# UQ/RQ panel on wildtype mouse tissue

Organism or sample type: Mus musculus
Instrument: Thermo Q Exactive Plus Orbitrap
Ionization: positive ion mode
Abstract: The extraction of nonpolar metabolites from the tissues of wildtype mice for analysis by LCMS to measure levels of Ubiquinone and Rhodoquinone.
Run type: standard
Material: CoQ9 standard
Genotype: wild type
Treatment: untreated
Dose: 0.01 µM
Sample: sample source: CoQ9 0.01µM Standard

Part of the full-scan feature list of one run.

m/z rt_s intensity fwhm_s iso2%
815.6 568 1.6e4 1 -
843.7 568 1.3e4 3 -
757.6 568 1.0e4 1 -
862.6 568 8.9e3 4 -
620.4 568 4.0e4 1 -
684.4 568 8.6e3 6 -
649.5 568 2.4e4 22 -
696.6 568 1.8e4 1 -
642.5 569 1.9e4 7 -
659.5 569 1.2e4 3 -
641.3 569 1.2e4 2 -
661.5 569 1.1e4 2 -
633.5 569 1.4e4 4 -
688.5 569 1.6e4 15 -
610.6 569 2.1e4 1 -
857.7 570 2.0e4 2 -
662.7 570 1.3e4 1 -
757.6 570 1.2e4 2 -
781.6 570 1.1e4 8 -
643.5 570 8.6e3 6 -
949.7 570 2.4e4 14 -
963.7 570 1.3e4 5 -
861.6 570 1.3e4 3 -
847.6 570 1.1e4 9 -
659.5 570 1.1e4 2 -
682.8 570 1.1e4 5 -
758.6 570 1.0e4 6 -
858.7 570 1.6e4 8 -
697.6 570 1.2e4 2 -
798.6 570 1.0e4 1 -
822.6 570 9.3e3 4 -
648.8 570 9.0e3 3 -
771.6 570 1.1e4 3 -
773.6 570 1.9e4 8 -
698.8 570 1.2e4 2 -
714.7 570 1.2e4 5 -
850.7 570 1.1e4 2 -
661.5 570 8.8e3 2 -
939.7 571 4.8e4 13 -
620.4 571 3.7e4 1 -
943.7 571 2.4e4 4 -
641.4 571 1.5e4 1 -
904.7 571 1.3e4 4 -
888.7 571 1.3e4 2 -
877.7 571 1.2e4 3 -
969.7 571 1.1e4 9 -
662.7 571 1.1e4 1 -
667.4 571 9.8e3 2 -
962.7 571 8.8e3 6 -
915.7 571 4.4e4 13 -
868.7 571 4.4e4 24 -
872.7 571 1.7e4 14 -
638.6 571 1.5e4 2 -
948.7 571 1.2e4 6 -
818.6 571 9.6e3 7 -
606.4 571 9.0e3 1 -
757.6 571 1.2e4 2 -
704.5 571 8.9e3 2 -
646.8 571 1.1e4 1 -
791.6 571 9.6e3 7 -
620.4 571 4.0e4 1 -
773.6 571 1.6e4 2 -
843.7 571 1.4e4 3 -
668.6 571 3.0e4 3 -
797.6 571 1.7e4 4 -
853.7 571 9.6e3 4 -
808.6 571 9.2e3 7 -
770.6 571 9.2e3 3 -
692.5 571 8.5e3 5 -
696.6 572 2.1e4 2 -
638.6 572 1.7e4 1 -
657.5 572 1.5e4 2 -
662.7 572 1.1e4 5 -
874.8 572 8.7e3 3 -
852.7 572 8.6e3 2 -
600.5 572 1.8e4 31 -
661.5 572 1.3e4 2 -
659.5 572 1.2e4 2 -
700.6 572 1.0e4 8 -
610.2 572 9.7e3 4 -
613.6 572 2.6e4 1 -
877.7 572 1.5e4 3 -
879.8 572 1.2e4 2 -
900.7 572 1.2e4 10 -
611.6 572 9.7e3 2 -
656.5 572 9.6e3 2 -
642.5 572 1.4e4 2 -
697.7 572 9.9e3 2 -
763.6 572 9.0e3 8 -
638.6 572 1.6e4 1 -
829.6 572 1.3e4 3 -
757.5 572 1.1e4 6 -
729.4 572 8.8e3 19 -
611.6 572 9.7e3 1 -
704.5 572 9.4e3 2 -
668.6 573 2.7e4 1 -
798.6 573 9.7e3 7 -
766.7 573 1.8e4 1 -
829.6 573 9.2e3 1 -
771.6 573 9.3e3 2 -
696.7 573 2.0e4 2 -
888.7 573 1.2e4 4 -
686.5 573 3.9e4 1 -
857.7 573 2.5e4 3 -
641.4 573 1.5e4 3 -
646.8 573 1.3e4 3 -
846.6 573 1.3e4 1 -
657.5 573 1.2e4 2 -
820.6 573 8.8e3 3 -
628.5 574 2.2e4 1 -
680.5 574 5.4e4 2 -
642.5 574 1.3e4 1 -
668.6 574 2.2e4 1 -
638.6 574 1.4e4 2 -
697.6 574 1.1e4 3 -
757.6 574 1.0e4 5 -
610.6 575 2.2e4 2 -
657.5 575 1.9e4 1 -
851.6 575 1.3e4 1 -
631.6 575 1.3e4 6 -
659.5 575 1.1e4 1 -
771.6 575 8.7e3 2 -
628.5 575 2.2e4 1 -
641.4 575 1.2e4 2 -
769.6 575 1.2e4 1 -
656.5 575 1.1e4 2 -
829.6 575 1.1e4 2 -
668.6 575 2.5e4 1 -
620.4 575 4.0e4 4 -
857.7 575 1.9e4 2 -
634.5 575 3.7e4 36 -
610.6 575 2.0e4 2 -
844.7 575 9.2e3 7 -
758.6 575 1.1e4 2 -
698.8 575 9.6e3 1 -
613.6 576 2.7e4 1 -
668.6 576 2.4e4 2 -
829.6 576 9.5e3 1 -
682.8 576 8.5e3 2 -
696.6 576 1.9e4 2 -
807.6 576 8.7e3 7 -
641.3 576 1.3e4 2 -
698.8 576 1.0e4 1 -
643.5 576 9.3e3 1 -
969.7 577 1.0e4 7 -
771.6 577 1.1e4 1 -
770.6 577 9.2e3 2 -
857.7 577 1.9e4 2 -
971.7 577 1.1e4 14 -
899.7 577 1.8e4 1 -
714.7 577 1.2e4 5 -
888.7 577 1.2e4 3 -
698.8 577 8.6e3 2 -
620.4 577 3.7e4 2 -
610.6 577 2.1e4 2 -
817.6 577 9.2e3 5 -
668.6 577 2.6e4 2 -
646.8 577 1.4e4 2 -
661.5 577 1.2e4 5 -
795.6 577 1.2e4 2 -
877.7 577 1.1e4 3 -
829.6 577 8.7e3 1 -
628.5 577 2.2e4 1 -
632.6 577 1.7e4 17 -
694.5 577 8.5e3 5 -
605.4 578 1.9e4 9 -
730.7 578 1.1e4 9 -
659.5 578 1.1e4 2 -
704.5 578 8.8e3 2 -
642.5 578 1.8e4 5 -
628.5 578 1.8e4 2 -
831.6 578 9.6e3 3 -
610.6 578 1.9e4 1 -
660.5 578 1.3e4 14 -
771.6 578 1.0e4 2 -
661.5 578 9.5e3 1 -
971.7 578 9.0e3 3 -
696.7 578 2.2e4 2 -
638.6 579 1.6e4 4 -
659.5 579 1.4e4 2 -
646.8 579 1.4e4 2 -
853.6 579 1.2e4 3 -
641.4 579 1.1e4 2 -
613.6 579 3.0e4 2 -
943.7 579 1.7e4 1 -
657.5 579 1.4e4 2 -
888.7 579 1.3e4 3 -
662.7 579 1.1e4 2 -
857.7 579 1.9e4 1 -
610.6 580 2.2e4 1 -
757.6 580 1.1e4 1 -
791.6 580 8.9e3 3 -
638.6 580 1.4e4 1 -
769.6 580 1.0e4 2 -
698.7 580 8.6e3 2 -
618.6 580 8.9e3 2 -
668.6 580 2.7e4 2 -
943.7 580 1.7e4 3 -
630.8 580 1.6e4 4 -
697.6 580 1.3e4 2 -
628.5 580 2.2e4 2 -
659.5 580 1.2e4 1 -
757.6 580 9.9e3 1 -
617.5 581 1.1e4 1 -
645.5 581 1.1e4 2 -
704.5 581 1.0e4 1 -
682.8 581 9.2e3 1 -
625.4 581 2.6e4 1 -
649.4 581 2.0e4 2 -
610.6 581 2.4e4 2 -
857.7 581 1.7e4 4 -
661.5 581 1.0e4 2 -
628.6 581 9.1e3 3 -
689.5 581 9.1e3 4 -
957.7 581 9.1e3 3 -
771.6 581 1.1e4 2 -
620.4 581 3.7e4 2 -
616.6 581 3.1e4 43 -
853.7 581 1.2e4 1 -
874.8 581 9.2e3 3 -
699.4 581 8.5e3 3 -
668.6 581 2.7e4 1 -
600.6 581 1.2e4 3 -
657.5 581 1.2e4 1 -
659.5 581 1.1e4 1 -
696.6 581 2.3e4 3 -
879.8 581 8.8e3 1 -
610.6 582 2.5e4 1 20
625.4 582 1.9e4 1 -
628.5 582 1.7e4 2 -
642.5 582 1.5e4 2 -
661.5 582 1.0e4 1 -
612.6 582 5.2e4 1 -
678.6 582 3.5e4 3 -
614.7 582 3.1e4 1 -
673.5 582 8.5e3 2 -
601.5 582 1.7e4 1 -
608.4 582 1.3e4 1 -
613.3 582 1.1e4 1 -
615.6 582 2.8e4 1 -
641.4 582 1.2e4 4 -
652.4 582 2.8e4 2 -
900.7 582 1.4e4 3 -
807.5 582 1.3e4 1 -
648.6 582 1.2e4 1 -
651.4 582 1.2e4 2 -
676.4 582 1.2e4 1 -
660.4 582 9.2e3 1 -
762.6 582 4.0e4 1 -
612.6 582 3.8e4 1 -
808.6 582 2.3e4 4 -
676.6 582 1.4e4 1 -
872.7 582 1.2e4 1 -
605.5 582 1.1e4 3 -
771.6 582 1.0e4 4 -
824.6 582 9.4e3 1 -
838.6 583 3.5e4 3 -
614.6 583 3.0e4 2 -
606.8 583 2.6e4 1 -
601.5 583 2.2e4 1 -
881.6 583 1.8e4 3 -
686.4 583 1.7e4 2 -
658.7 583 1.7e4 1 -
798.6 583 1.3e4 3 -
616.8 583 1.2e4 1 -
780.6 583 9.8e3 3 -
813.6 583 5.0e4 3 -
911.7 583 4.1e4 1 -
811.6 583 3.8e4 9 -
631.8 583 2.5e4 1 -
835.6 583 2.1e4 6 -
647.7 583 2.1e4 2 -
791.6 583 1.9e4 4 -
634.4 583 1.8e4 2 -
661.7 583 1.8e4 2 -
634.6 583 1.6e4 3 -
681.6 583 1.3e4 2 -
628.0 583 1.2e4 1 -
699.7 583 1.0e4 1 -
609.7 583 1.0e4 2 -
619.4 583 9.1e3 2 -
644.7 583 8.7e3 3 -
758.6 583 4.1e4 1 -
676.7 583 2.4e4 2 -
604.5 583 2.3e4 3 -
689.7 583 2.2e4 1 -
679.7 583 2.2e4 2 -
606.8 583 2.1e4 1 -
792.6 583 1.9e4 2 -
774.6 583 1.8e4 15 -
659.7 583 1.6e4 1 -
820.6 583 1.6e4 3 -
826.6 583 1.6e4 3 -
693.7 583 1.5e4 1 -
878.6 583 1.4e4 1 -
832.6 583 1.4e4 3 -
717.7 583 1.3e4 2 -
804.6 583 1.3e4 3 -
764.6 583 1.2e4 2 -
670.2 583 1.1e4 1 -
654.7 583 9.9e3 1 -
673.7 583 9.4e3 2 -
664.5 583 4.2e4 1 -
648.7 583 3.3e4 2 -
894.7 583 3.0e4 1 -
839.7 583 2.7e4 4 -
688.7 583 2.0e4 2 -
920.7 583 2.0e4 1 -
650.4 583 1.8e4 2 -
636.8 583 1.8e4 2 -
662.7 583 1.8e4 1 -
797.6 583 1.7e4 3 -
821.6 583 1.7e4 2 -
613.7 583 1.6e4 2 -
819.6 583 1.6e4 2 -
625.4 583 1.6e4 1 -
630.8 583 1.5e4 2 -
692.9 583 1.5e4 2 -
830.6 583 1.3e4 2 -
686.6 583 1.3e4 1 -
773.6 583 1.1e4 1 -
727.5 583 1.1e4 3 -
755.7 583 1.0e4 1 -
753.7 583 1.0e4 2 -
739.7 583 1.0e4 2 -
722.7 583 9.3e3 2 -
721.6 583 8.8e3 1 -
623.7 583 3.1e4 2 -
621.8 583 2.9e4 2 -
800.6 583 2.8e4 7 -
658.0 583 2.0e4 2 -
708.7 583 1.9e4 2 -
699.8 583 1.9e4 1 -
607.8 583 1.8e4 1 -
915.6 583 1.5e4 1 -
635.8 583 1.5e4 1 -
845.6 583 1.5e4 2 -
650.7 583 1.4e4 2 -
823.6 583 1.4e4 2 -
706.7 583 1.4e4 2 -
675.7 583 1.4e4 2 -
666.7 583 1.4e4 1 -
696.7 583 1.3e4 3 -
683.7 583 1.3e4 1 -
846.6 583 1.3e4 3 -
843.7 583 1.3e4 12 -
877.7 583 1.3e4 5 -
831.6 583 1.3e4 2 -
796.6 583 1.2e4 3 -
860.6 583 1.2e4 2 -
641.7 583 1.2e4 2 -
617.8 583 1.1e4 2 -
728.7 583 1.1e4 2 -
682.7 583 1.0e4 3 -
734.7 583 1.0e4 2 -
956.6 583 9.7e3 1 -
620.7 583 9.6e3 1 -
770.6 583 9.2e3 3 -
720.7 583 9.1e3 3 -
632.8 583 4.4e4 2 -
631.8 583 3.7e4 1 -
622.7 583 3.3e4 2 -
664.6 583 3.0e4 1 -
658.7 583 2.5e4 1 -
862.6 583 1.8e4 6 -
657.7 583 1.7e4 2 -
847.6 583 1.5e4 3 -
828.6 583 1.5e4 3 -
833.6 583 1.5e4 4 -
654.8 583 1.4e4 1 -
705.7 583 1.4e4 2 -
870.7 583 1.4e4 2 -
628.8 583 1.3e4 2 -
695.7 583 1.3e4 1 -
755.7 583 1.1e4 2 -
779.6 583 1.1e4 2 -
601.8 583 1.0e4 1 -
744.6 583 1.0e4 3 -
875.6 583 1.0e4 1 -
714.7 583 9.9e3 3 -
754.6 583 9.7e3 2 -
729.7 583 9.6e3 1 -
610.2 583 8.9e3 3 -
750.7 583 8.7e3 2 -
652.8 583 8.6e3 2 -
653.7 583 8.5e3 2 -
749.7 583 8.4e3 2 -
685.4 584 3.0e4 2 -
809.6 584 2.0e4 5 -
707.7 584 1.9e4 2 -
608.8 584 1.7e4 1 -
697.7 584 1.6e4 3 -
656.7 584 1.6e4 1 -
725.7 584 1.6e4 2 -
611.7 584 1.5e4 2 -
677.7 584 1.5e4 2 -
726.7 584 1.4e4 2 -
848.6 584 1.4e4 3 -
716.7 584 1.4e4 2 -
710.7 584 1.4e4 2 -
